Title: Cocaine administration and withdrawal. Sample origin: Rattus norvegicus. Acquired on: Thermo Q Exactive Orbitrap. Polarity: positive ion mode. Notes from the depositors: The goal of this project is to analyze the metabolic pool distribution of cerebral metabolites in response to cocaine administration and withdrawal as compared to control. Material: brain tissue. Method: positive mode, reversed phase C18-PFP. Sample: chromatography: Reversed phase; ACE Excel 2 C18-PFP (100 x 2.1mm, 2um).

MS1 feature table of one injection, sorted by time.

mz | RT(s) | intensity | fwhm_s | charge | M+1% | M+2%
181.1 | 41 | 1.1e5 | 6 | - | - | -
202.0 | 41 | 9.4e4 | 3 | - | - | -
280.0 | 41 | 7.4e4 | 2 | - | - | -
349.1 | 41 | 6.8e4 | 3 | - | - | -
383.7 | 41 | 6.2e4 | 2 | 1 | 19 | -
472.7 | 41 | 5.9e4 | 4 | 1 | 42 | -
356.0 | 41 | 4.9e4 | 3 | - | - | -
458.5 | 41 | 4.9e4 | 2 | 1 | 30 | -
343.8 | 41 | 4.8e4 | 3 | - | - | -
367.8 | 41 | 4.8e4 | 2 | - | - | -
201.2 | 41 | 4.4e4 | 3 | - | - | -
243.0 | 41 | 4.4e4 | 2 | - | - | -
348.1 | 41 | 3.0e4 | 2 | - | - | -
465.7 | 42 | 1.3e5 | 2 | - | - | -
247.2 | 42 | 1.0e5 | 3 | - | - | -
197.0 | 42 | 9.9e4 | 2 | - | - | -
159.1 | 42 | 8.7e4 | 2 | - | - | -
261.1 | 42 | 8.4e4 | 2 | - | - | -
268.1 | 42 | 8.0e4 | 4 | - | - | -
339.1 | 42 | 7.2e4 | 3 | - | - | -
214.2 | 42 | 6.4e4 | 2 | - | - | -
352.9 | 42 | 6.2e4 | 2 | - | - | -
200.1 | 42 | 5.4e4 | 5 | - | - | -
376.7 | 42 | 4.6e4 | 2 | - | - | -
368.9 | 42 | 4.1e4 | 2 | - | - | -
301.9 | 42 | 9.2e4 | 4 | - | - | -
131.1 | 42 | 7.7e4 | 3 | - | - | -
538.5 | 42 | 6.9e4 | 2 | - | - | -
490.0 | 42 | 6.8e4 | 2 | - | - | -
102.2 | 43 | 1.2e5 | 5 | - | - | -
194.9 | 43 | 1.0e5 | 4 | - | - | -
304.2 | 43 | 5.2e4 | 2 | - | - | -
432.0 | 43 | 4.7e4 | 3 | - | - | -
114.2 | 43 | 4.6e4 | 4 | - | - | -
455.0 | 43 | 4.4e4 | 2 | - | - | -
522.7 | 43 | 4.3e4 | 2 | 1 | 43 | -
530.0 | 43 | 3.6e4 | 3 | - | - | -
144.3 | 43 | 3.4e4 | 3 | - | - | -
165.1 | 43 | 3.2e4 | 2 | - | - | -
182.0 | 43 | 1.2e5 | 2 | - | - | -
